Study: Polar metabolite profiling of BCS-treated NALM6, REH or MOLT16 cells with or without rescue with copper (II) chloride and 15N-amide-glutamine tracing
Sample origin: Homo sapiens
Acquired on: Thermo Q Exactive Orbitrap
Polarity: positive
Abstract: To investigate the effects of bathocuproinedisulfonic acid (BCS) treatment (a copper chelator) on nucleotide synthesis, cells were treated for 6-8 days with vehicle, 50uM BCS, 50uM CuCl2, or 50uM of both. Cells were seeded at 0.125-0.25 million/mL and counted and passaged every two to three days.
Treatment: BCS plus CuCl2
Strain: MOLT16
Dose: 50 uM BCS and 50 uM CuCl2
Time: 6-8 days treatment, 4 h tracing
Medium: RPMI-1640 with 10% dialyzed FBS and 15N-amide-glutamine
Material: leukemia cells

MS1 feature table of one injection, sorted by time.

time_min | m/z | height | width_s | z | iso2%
0.72 | 85.076 | 2.2e5 | 11 | - | -
0.90 | 237.196 | 4.3e5 | 86 | 1 | -
1.10 | 85.076 | 1.8e5 | 6 | - | -
1.21 | 98.071 | 1.4e5 | 20 | - | -
1.44 | 85.076 | 1.5e5 | 9 | - | -
1.65 | 909.543 | 3.3e5 | 7 | 1 | -
1.67 | 882.600 | 5.1e5 | 18 | 1 | 44
1.67 | 629.546 | 4.8e5 | 13 | 1 | -
1.67 | 605.550 | 3.9e5 | 13 | 1 | -
1.67 | 339.288 | 3.9e5 | 9 | - | -
1.67 | 577.518 | 3.8e5 | 12 | 1 | -
1.67 | 932.620 | 3.1e5 | 12 | 1 | -
1.67 | 100.509 | 2.8e5 | 12 | - | -
1.67 | 860.535 | 1.6e5 | 10 | - | -
1.67 | 834.526 | 1.4e5 | 7 | - | -
1.67 | 655.563 | 1.4e5 | 6 | - | -
1.67 | 100.621 | 1.3e5 | 6 | - | -
1.67 | 928.589 | 1.3e5 | 9 | - | -
1.67 | 862.551 | 1.2e5 | 6 | - | -
1.67 | 87.839 | 1.2e5 | 7 | - | -
1.70 | 788.541 | 9.1e5 | 10 | 1 | -
1.70 | 869.367 | 7.1e5 | 10 | 1 | -
1.70 | 885.363 | 5.5e5 | 10 | - | -
1.70 | 902.572 | 5.2e5 | 12 | 1 | -
1.70 | 880.585 | 4.5e5 | 12 | - | -
1.70 | 886.401 | 4.2e5 | 10 | 1 | -
1.70 | 90.066 | 3.8e5 | 7 | - | -
1.70 | 876.554 | 3.6e5 | 12 | 1 | -
1.70 | 918.369 | 3.4e5 | 12 | 1 | -
1.70 | 774.537 | 2.9e5 | 28 | 1 | -
1.70 | 901.341 | 2.8e5 | 7 | - | -
1.70 | 930.605 | 2.5e5 | 16 | 1 | -
1.70 | 625.516 | 2.3e5 | 10 | - | -
1.70 | 810.524 | 2.0e5 | 7 | - | -
1.70 | 878.567 | 1.9e5 | 15 | - | -
1.70 | 866.581 | 1.8e5 | 12 | - | -
1.70 | 599.503 | 1.7e5 | 9 | - | -
1.70 | 784.506 | 1.7e5 | 10 | - | -
1.70 | 786.523 | 1.5e5 | 7 | - | -
1.70 | 746.510 | 1.3e5 | 10 | - | -
1.70 | 90.282 | 9.5e4 | 6 | - | -
1.72 | 538.521 | 8.8e5 | 20 | 1 | -
1.72 | 663.452 | 7.9e5 | 20 | - | -
1.72 | 680.475 | 7.4e5 | 16 | 1 | 14
1.72 | 87.399 | 5.7e5 | 7 | - | -
1.72 | 854.564 | 5.6e5 | 17 | 1 | -
1.72 | 81.505 | 5.3e5 | 7 | - | -
1.72 | 79.841 | 4.8e5 | 7 | - | -
1.72 | 182.191 | 4.4e5 | 66 | - | -
1.72 | 654.330 | 4.3e5 | 13 | 1 | -
1.72 | 88.288 | 4.1e5 | 10 | - | -
1.72 | 84.284 | 4.0e5 | 6 | - | -
1.72 | 85.394 | 3.1e5 | 38 | - | -
1.72 | 351.242 | 2.6e5 | 10 | - | -
1.72 | 80.502 | 2.6e5 | 31 | - | -
1.72 | 603.535 | 2.4e5 | 10 | 1 | -
1.72 | 658.290 | 2.2e5 | 12 | - | -
1.72 | 691.309 | 2.1e5 | 7 | - | -
1.72 | 864.568 | 2.0e5 | 13 | 1 | -
1.72 | 89.953 | 1.9e5 | 6 | - | -
1.72 | 885.543 | 1.6e5 | 13 | - | -
1.72 | 692.292 | 1.3e5 | 7 | - | -
1.72 | 313.273 | 1.2e5 | 10 | - | -
1.72 | 863.558 | 1.2e5 | 12 | - | -
1.72 | 80.613 | 1.0e5 | 6 | - | -
1.72 | 71.086 | 9.8e4 | 7 | - | -
1.74 | 744.552 | 9.5e5 | 38 | 1 | -
1.74 | 740.520 | 6.5e5 | 32 | 1 | -
1.74 | 674.282 | 4.7e5 | 10 | - | -
1.74 | 449.336 | 4.5e5 | 15 | - | -
1.74 | 190.050 | 3.9e5 | 25 | - | -
1.74 | 520.509 | 3.5e5 | 19 | - | -
1.74 | 738.539 | 3.3e5 | 50 | - | -
1.74 | 722.507 | 3.2e5 | 28 | - | -
1.74 | 87.511 | 3.2e5 | 7 | - | -
1.74 | 860.608 | 3.1e5 | 19 | - | -
1.74 | 742.572 | 3.1e5 | 29 | - | -
1.74 | 676.298 | 3.0e5 | 9 | - | -
1.74 | 862.622 | 2.9e5 | 35 | - | -
1.74 | 82.955 | 2.8e5 | 7 | - | -
1.74 | 804.549 | 2.7e5 | 26 | - | -
1.74 | 716.520 | 2.6e5 | 31 | - | -
1.74 | 369.350 | 2.6e5 | 23 | - | -
1.74 | 764.552 | 2.4e5 | 10 | 1 | -
1.74 | 536.505 | 2.2e5 | 13 | - | -
1.74 | 88.400 | 2.1e5 | 29 | - | -
1.74 | 83.617 | 2.1e5 | 38 | - | -
1.74 | 125.000 | 1.9e5 | 36 | - | -
1.74 | 82.951 | 1.6e5 | 6 | - | -
1.74 | 436.341 | 1.6e5 | 10 | - | -
1.74 | 85.505 | 1.3e5 | 20 | - | -
1.74 | 89.618 | 1.3e5 | 9 | - | -
1.74 | 83.393 | 1.2e5 | 15 | - | -
1.74 | 280.263 | 1.2e5 | 12 | - | -
1.77 | 774.630 | 9.0e5 | 35 | - | -
1.77 | 720.549 | 8.2e5 | 32 | 1 | -
1.77 | 85.398 | 7.7e5 | 26 | - | -
1.77 | 86.951 | 7.1e5 | 23 | - | -
1.77 | 824.648 | 7.1e5 | 23 | - | -
1.77 | 87.399 | 7.1e5 | 23 | - | -
1.77 | 84.285 | 5.6e5 | 22 | - | -
1.77 | 664.458 | 5.5e5 | 25 | - | -
1.77 | 90.066 | 5.4e5 | 23 | - | -
1.77 | 89.842 | 4.1e5 | 25 | - | -
1.77 | 88.513 | 4.0e5 | 26 | - | -
1.77 | 800.610 | 3.9e5 | 25 | 1 | -
1.77 | 700.568 | 3.8e5 | 19 | - | -
1.77 | 87.623 | 3.7e5 | 33 | - | -
1.77 | 87.063 | 3.6e5 | 16 | - | -
1.77 | 702.536 | 2.8e5 | 28 | - | -
1.77 | 773.546 | 2.6e5 | 15 | - | -
1.77 | 84.732 | 2.5e5 | 31 | - | -
1.77 | 707.573 | 2.5e5 | 29 | - | -
1.77 | 79.952 | 2.5e5 | 7 | - | -
1.77 | 89.953 | 2.4e5 | 17 | - | -
1.77 | 814.684 | 2.3e5 | 20 | - | -
1.77 | 822.596 | 2.3e5 | 26 | - | -
1.77 | 672.270 | 2.1e5 | 17 | - | -
1.77 | 764.519 | 2.1e5 | 22 | - | -
1.77 | 708.485 | 2.1e5 | 19 | - | -
1.77 | 86.950 | 2.0e5 | 26 | - | -
1.77 | 85.174 | 1.9e5 | 17 | - | -
1.77 | 88.624 | 1.8e5 | 32 | - | -
1.77 | 526.362 | 1.7e5 | 12 | - | -
1.77 | 87.735 | 1.7e5 | 26 | - | -
1.77 | 83.067 | 1.6e5 | 7 | - | -
1.77 | 824.611 | 1.4e5 | 15 | - | -
1.77 | 87.287 | 1.3e5 | 13 | - | -
1.77 | 734.496 | 1.3e5 | 12 | - | -
1.77 | 694.533 | 1.2e5 | 12 | - | -
1.77 | 78.503 | 1.1e5 | 7 | - | -
1.79 | 692.554 | 9.5e5 | 28 | 1 | -
1.79 | 124.087 | 9.4e5 | 6 | - | -
1.79 | 184.074 | 8.8e5 | 32 | - | -
1.79 | 830.566 | 8.1e5 | 23 | 1 | -
1.79 | 856.578 | 6.9e5 | 17 | 1 | -
1.79 | 466.175 | 4.8e5 | 22 | - | -
1.79 | 740.555 | 3.0e5 | 22 | 1 | -
1.79 | 81.618 | 2.9e5 | 32 | - | -
1.79 | 449.148 | 2.7e5 | 17 | - | -
1.79 | 87.175 | 2.7e5 | 22 | - | -
1.79 | 755.534 | 2.3e5 | 25 | - | -
1.79 | 85.397 | 2.2e5 | 28 | - | -
1.79 | 140.082 | 2.0e5 | 10 | - | -
1.79 | 678.466 | 1.5e5 | 9 | - | -
1.82 | 352.320 | 6.2e5 | 25 | 1 | -
1.82 | 84.507 | 5.4e5 | 10 | - | -
1.82 | 858.593 | 5.1e5 | 23 | 1 | -
1.82 | 690.538 | 3.9e5 | 28 | - | -
1.82 | 221.117 | 3.5e5 | 25 | - | -
1.82 | 342.190 | 3.5e5 | 16 | - | -
1.82 | 354.335 | 3.1e5 | 26 | - | -
1.82 | 532.386 | 2.3e5 | 26 | - | -
1.82 | 690.502 | 1.9e5 | 23 | - | -
1.82 | 743.575 | 1.9e5 | 26 | - | -
1.82 | 824.576 | 1.6e5 | 15 | - | -
1.82 | 805.552 | 1.4e5 | 13 | - | -
1.82 | 92.733 | 1.1e5 | 10 | - | -
1.84 | 728.519 | 6.6e5 | 22 | 1 | -
1.84 | 772.542 | 5.2e5 | 13 | - | -
1.84 | 256.850 | 5.1e5 | 19 | 3 | -
1.84 | 336.325 | 5.0e5 | 36 | - | -
1.84 | 722.593 | 4.2e5 | 29 | - | -
1.84 | 209.117 | 4.1e5 | 16 | - | -
1.84 | 797.584 | 4.0e5 | 29 | 1 | -
1.84 | 706.570 | 3.7e5 | 29 | - | -
1.84 | 240.131 | 3.6e5 | 23 | - | -
1.84 | 503.248 | 3.4e5 | 31 | - | -
1.84 | 344.156 | 3.3e5 | 26 | - | -
1.84 | 760.506 | 3.3e5 | 31 | - | -
1.84 | 237.112 | 3.2e5 | 17 | - | -
1.84 | 81.393 | 2.9e5 | 32 | - | -
1.84 | 184.070 | 2.8e5 | 26 | - | -
1.84 | 348.200 | 2.5e5 | 16 | - | -
1.84 | 425.010 | 2.4e5 | 23 | - | -
1.84 | 453.368 | 2.1e5 | 26 | - | -
1.84 | 554.286 | 2.0e5 | 19 | - | -
1.84 | 664.526 | 2.0e5 | 16 | - | -
1.84 | 739.544 | 1.7e5 | 29 | - | -
1.84 | 752.514 | 1.5e5 | 23 | - | -
1.84 | 300.199 | 1.4e5 | 13 | - | -
1.84 | 765.521 | 1.4e5 | 12 | - | -
1.84 | 81.729 | 1.2e5 | 10 | - | -
1.86 | 732.583 | 6.3e5 | 35 | 1 | -
1.86 | 327.007 | 5.4e5 | 26 | - | -
1.86 | 704.518 | 4.6e5 | 26 | 1 | -
1.86 | 689.554 | 4.1e5 | 38 | - | -
1.86 | 754.529 | 3.9e5 | 36 | - | -
1.86 | 650.437 | 3.4e5 | 20 | - | -
1.86 | 764.595 | 2.8e5 | 26 | - | -
1.86 | 708.542 | 2.8e5 | 28 | - | -
1.86 | 392.227 | 2.4e5 | 17 | - | -
1.86 | 608.392 | 2.2e5 | 25 | - | -
1.86 | 475.087 | 1.8e5 | 23 | - | -
1.86 | 313.320 | 1.8e5 | 20 | - | -
1.86 | 78.286 | 1.5e5 | 29 | - | -
1.86 | 326.304 | 1.2e5 | 12 | - | -
1.89 | 312.325 | 4.9e5 | 20 | - | -
1.89 | 775.634 | 4.1e5 | 29 | - | -
1.89 | 406.999 | 3.9e5 | 20 | - | -
1.89 | 441.126 | 3.4e5 | 25 | - | -
1.89 | 401.340 | 3.3e5 | 29 | - | -
1.89 | 255.122 | 2.7e5 | 19 | - | -
1.89 | 620.433 | 2.5e5 | 25 | - | -
1.89 | 421.317 | 2.4e5 | 15 | - | -
1.89 | 79.952 | 2.2e5 | 25 | - | -
1.89 | 449.236 | 2.1e5 | 17 | - | -
1.89 | 816.639 | 1.9e5 | 33 | - | -
1.89 | 806.600 | 1.8e5 | 25 | - | -
1.89 | 277.200 | 1.7e5 | 19 | - | -
1.89 | 871.993 | 1.7e5 | 13 | - | -
1.89 | 294.226 | 1.7e5 | 7 | - | -
1.89 | 728.551 | 1.5e5 | 23 | - | -
1.89 | 424.026 | 1.5e5 | 10 | - | -
1.89 | 80.065 | 1.4e5 | 13 | - | -
1.89 | 863.624 | 1.4e5 | 15 | - | -
1.89 | 400.253 | 1.1e5 | 18 | - | -
1.91 | 243.182 | 9.1e5 | 22 | 2 | -
1.91 | 530.289 | 6.4e5 | 22 | 1 | -
1.91 | 781.588 | 5.2e5 | 35 | - | -
1.91 | 329.004 | 4.9e5 | 32 | - | -
1.91 | 78.174 | 3.3e5 | 28 | - | -
1.91 | 771.563 | 2.9e5 | 45 | - | -
1.91 | 556.301 | 2.5e5 | 16 | - | -
1.91 | 293.174 | 2.2e5 | 26 | - | -
1.91 | 284.221 | 1.8e5 | 16 | - | -
1.91 | 334.154 | 1.8e5 | 12 | - | -
1.91 | 712.524 | 1.6e5 | 17 | - | -
1.91 | 297.241 | 1.5e5 | 7 | - | -
1.91 | 337.329 | 1.3e5 | 20 | - | -
1.91 | 368.314 | 1.2e5 | 15 | - | -
1.91 | 255.195 | 1.2e5 | 10 | - | -
1.94 | 675.538 | 4.1e5 | 25 | 1 | -
1.94 | 731.603 | 2.6e5 | 29 | - | -
1.94 | 378.968 | 2.0e5 | 31 | - | -
1.94 | 678.501 | 2.0e5 | 12 | - | -
1.94 | 308.278 | 1.9e5 | 28 | - | -
1.94 | 502.041 | 1.8e5 | 22 | - | -
1.94 | 291.252 | 1.8e5 | 29 | - | -
1.94 | 691.541 | 1.7e5 | 19 | - | -
1.94 | 362.758 | 1.7e5 | 32 | - | -
1.94 | 760.520 | 1.7e5 | 15 | - | -
1.94 | 776.604 | 1.6e5 | 20 | - | -
1.94 | 447.995 | 1.5e5 | 16 | - | -
1.94 | 438.971 | 1.4e5 | 13 | - | -
1.94 | 139.076 | 1.3e5 | 29 | - | -
1.94 | 205.086 | 1.3e5 | 35 | - | -
1.96 | 373.174 | 4.5e5 | 29 | - | -
1.96 | 309.226 | 3.4e5 | 28 | - | -
1.96 | 825.653 | 3.2e5 | 29 | - | -
1.96 | 572.334 | 3.0e5 | 15 | - | -
1.96 | 387.192 | 2.9e5 | 28 | - | -
1.96 | 813.678 | 2.8e5 | 69 | - | -
1.96 | 866.034 | 2.8e5 | 19 | - | -
1.96 | 281.139 | 2.5e5 | 31 | - | -
1.96 | 267.195 | 2.3e5 | 22 | - | -
1.96 | 265.179 | 2.2e5 | 28 | - | -
1.96 | 207.175 | 2.2e5 | 28 | - | -
1.96 | 331.001 | 2.1e5 | 31 | - | -
1.96 | 181.123 | 2.1e5 | 36 | - | -
1.96 | 272.221 | 2.0e5 | 36 | - | -
1.96 | 730.570 | 2.0e5 | 39 | - | -
1.96 | 172.142 | 1.9e5 | 31 | - | -
1.96 | 322.294 | 1.8e5 | 12 | - | -
1.96 | 293.195 | 1.6e5 | 10 | - | -
1.96 | 281.174 | 1.5e5 | 20 | - | -
1.96 | 247.226 | 1.2e5 | 13 | - | -
1.99 | 360.179 | 9.4e5 | 31 | 1 | -
1.99 | 470.068 | 8.7e5 | 31 | - | -
1.99 | 105.033 | 7.0e5 | 16 | - | -
1.99 | 295.189 | 5.3e5 | 25 | - | -
1.99 | 870.990 | 4.1e5 | 26 | - | -
1.99 | 255.159 | 2.2e5 | 25 | - | -
1.99 | 485.358 | 2.0e5 | 25 | - | -
1.99 | 306.125 | 1.9e5 | 20 | - | -
1.99 | 277.179 | 1.7e5 | 23 | - | -
2.01 | 522.356 | 6.2e5 | 23 | - | -
2.01 | 205.159 | 3.3e5 | 28 | - | -
2.01 | 742.534 | 2.7e5 | 29 | - | -
2.01 | 501.115 | 2.7e5 | 19 | - | -
2.01 | 193.123 | 2.5e5 | 29 | - | -
2.01 | 195.138 | 2.4e5 | 34 | - | -
2.01 | 488.358 | 2.3e5 | 26 | - | -
2.01 | 367.334 | 2.2e5 | 35 | - | -
2.01 | 269.138 | 2.2e5 | 26 | - | -
2.01 | 269.210 | 2.0e5 | 26 | - | -
2.01 | 487.100 | 1.8e5 | 34 | - | -
2.01 | 249.184 | 1.7e5 | 17 | - | -
2.01 | 219.174 | 1.2e5 | 10 | - | -
2.03 | 448.232 | 5.3e5 | 34 | - | -
2.03 | 549.980 | 3.1e5 | 10 | - | -
2.03 | 544.341 | 3.0e5 | 23 | - | -
2.03 | 209.060 | 2.7e5 | 25 | - | -
2.03 | 729.588 | 2.0e5 | 25 | - | -
2.03 | 295.210 | 1.6e5 | 28 | - | -
2.03 | 482.324 | 1.4e5 | 15 | - | -
2.03 | 147.081 | 1.1e5 | 22 | - | -
2.06 | 251.185 | 5.6e5 | 29 | - | -
2.06 | 209.154 | 3.5e5 | 47 | - | -
2.06 | 211.169 | 2.7e5 | 41 | - | -
2.06 | 502.293 | 2.3e5 | 28 | - | -
2.06 | 242.175 | 2.1e5 | 36 | - | -
2.06 | 192.139 | 2.1e5 | 26 | - | -
2.06 | 294.205 | 1.7e5 | 32 | - | -
2.06 | 251.200 | 1.6e5 | 25 | - | -
2.06 | 648.627 | 1.6e5 | 39 | - | -
2.06 | 237.185 | 1.6e5 | 20 | - | -
2.06 | 185.118 | 1.5e5 | 26 | - | -
2.06 | 371.325 | 1.4e5 | 20 | - | -
2.06 | 197.154 | 1.3e5 | 19 | - | -
2.06 | 223.169 | 1.1e5 | 15 | - | -
2.08 | 365.094 | 4.4e5 | 19 | - | -
2.08 | 378.986 | 3.7e5 | 19 | - | -
2.08 | 356.013 | 2.8e5 | 13 | - | -
2.08 | 288.252 | 2.6e5 | 31 | - | -
2.08 | 473.083 | 2.3e5 | 29 | - | -
2.08 | 77.038 | 2.0e5 | 31 | - | -
2.08 | 523.360 | 2.0e5 | 22 | - | -
2.08 | 183.138 | 1.1e5 | 15 | - | -
2.11 | 358.367 | 3.6e5 | 45 | - | -
2.11 | 217.107 | 3.1e5 | 20 | - | -
2.11 | 357.087 | 2.9e5 | 41 | - | -
2.11 | 318.053 | 2.8e5 | 15 | - | -
2.11 | 167.107 | 2.4e5 | 53 | - | -
2.11 | 153.091 | 1.8e5 | 32 | - | -
2.11 | 155.107 | 1.7e5 | 54 | - | -
2.11 | 241.180 | 1.5e5 | 26 | - | -
2.13 | 123.081 | 3.1e5 | 48 | - | -
2.13 | 482.360 | 2.3e5 | 17 | - | -
2.13 | 250.062 | 2.3e5 | 13 | - | -
2.13 | 175.148 | 1.9e5 | 63 | - | -
2.13 | 476.306 | 1.9e5 | 20 | - | -
2.13 | 258.169 | 1.4e5 | 15 | - | -
2.13 | 520.334 | 1.3e5 | 13 | - | -
2.13 | 330.336 | 1.2e5 | 22 | - | -
2.13 | 74.060 | 1.2e5 | 18 | - | -
2.13 | 200.184 | 1.1e5 | 16 | - | -
2.13 | 179.107 | 1.0e5 | 10 | - | -
2.16 | 211.097 | 4.3e5 | 22 | - | -
2.16 | 302.242 | 3.2e5 | 26 | - | -
2.16 | 180.175 | 2.9e5 | 32 | - | -
2.16 | 410.325 | 2.8e5 | 26 | - | -
2.16 | 208.170 | 2.5e5 | 54 | - | -
2.16 | 403.123 | 2.3e5 | 38 | - | -
2.16 | 227.164 | 1.7e5 | 31 | - | -
2.18 | 309.126 | 3.9e5 | 23 | - | -
2.18 | 163.133 | 3.0e5 | 35 | - | -
2.18 | 193.159 | 2.6e5 | 39 | - | -
2.18 | 432.279 | 2.5e5 | 23 | - | -
2.18 | 125.082 | 2.0e5 | 19 | - | -
2.18 | 137.096 | 1.4e5 | 25 | - | -
2.18 | 164.067 | 1.1e5 | 9 | - | -
2.20 | 380.036 | 8.0e5 | 26 | - | -
2.20 | 198.186 | 5.6e5 | 28 | - | -
2.20 | 216.196 | 3.4e5 | 32 | - | -
2.20 | 330.053 | 2.5e5 | 42 | - | -
2.20 | 237.169 | 2.4e5 | 20 | - | -
2.20 | 163.148 | 1.9e5 | 28 | - | -
2.20 | 181.159 | 1.8e5 | 28 | - | -
2.20 | 123.100 | 1.7e5 | 124 | - | -
2.20 | 200.165 | 1.7e5 | 44 | - | -
2.20 | 266.172 | 1.6e5 | 18 | - | -
2.20 | 191.143 | 1.4e5 | 31 | - | -
2.20 | 240.232 | 1.4e5 | 10 | - | -
2.20 | 798.593 | 1.4e5 | 16 | - | -
2.20 | 394.221 | 1.1e5 | 9 | - | -
2.23 | 343.294 | 5.6e5 | 18 | - | -
2.23 | 388.253 | 4.1e5 | 15 | - | -
2.23 | 183.102 | 2.2e5 | 32 | - | -
2.23 | 413.021 | 1.5e5 | 7 | - | -
2.23 | 288.289 | 1.5e5 | 15 | - | -
2.23 | 230.247 | 1.2e5 | 12 | - | -
2.25 | 357.278 | 2.6e5 | 20 | - | -
2.25 | 236.047 | 2.0e5 | 10 | - | -
2.25 | 247.088 | 1.6e5 | 16 | - | -
2.25 | 272.185 | 1.3e5 | 9 | - | -
2.25 | 123.117 | 1.3e5 | 7 | - | -
2.28 | 124.087 | 9.3e5 | 6 | - | -
2.28 | 230.175 | 4.1e5 | 18 | - | -
2.28 | 193.144 | 3.4e5 | 13 | - | -
2.28 | 297.134 | 1.9e5 | 115 | - | -
2.28 | 721.503 | 1.0e5 | 12 | - | -
2.30 | 344.226 | 5.1e5 | 16 | - | -
2.30 | 327.200 | 1.2e5 | 10 | - | -
2.33 | 212.165 | 7.7e5 | 19 | - | -
2.33 | 157.136 | 4.0e5 | 12 | - | -
2.33 | 517.122 | 9.0e4 | 9 | - | -
2.35 | 178.123 | 6.3e5 | 122 | - | -
2.35 | 283.174 | 4.8e5 | 15 | - | -
2.35 | 214.180 | 3.5e5 | 50 | - | -
2.35 | 427.094 | 3.2e5 | 18 | - | -
2.35 | 142.123 | 2.2e5 | 59 | - | -
2.35 | 274.273 | 1.7e5 | 12 | - | -
2.35 | 206.093 | 1.5e5 | 7 | - | -
2.37 | 300.200 | 7.1e5 | 15 | - | -
2.37 | 222.032 | 7.0e5 | 12 | - | -
2.37 | 249.134 | 2.7e5 | 22 | - | -
2.37 | 180.102 | 2.4e5 | 31 | - | -
2.37 | 224.029 | 2.1e5 | 13 | - | -
2.37 | 516.009 | 2.0e5 | 12 | - | -
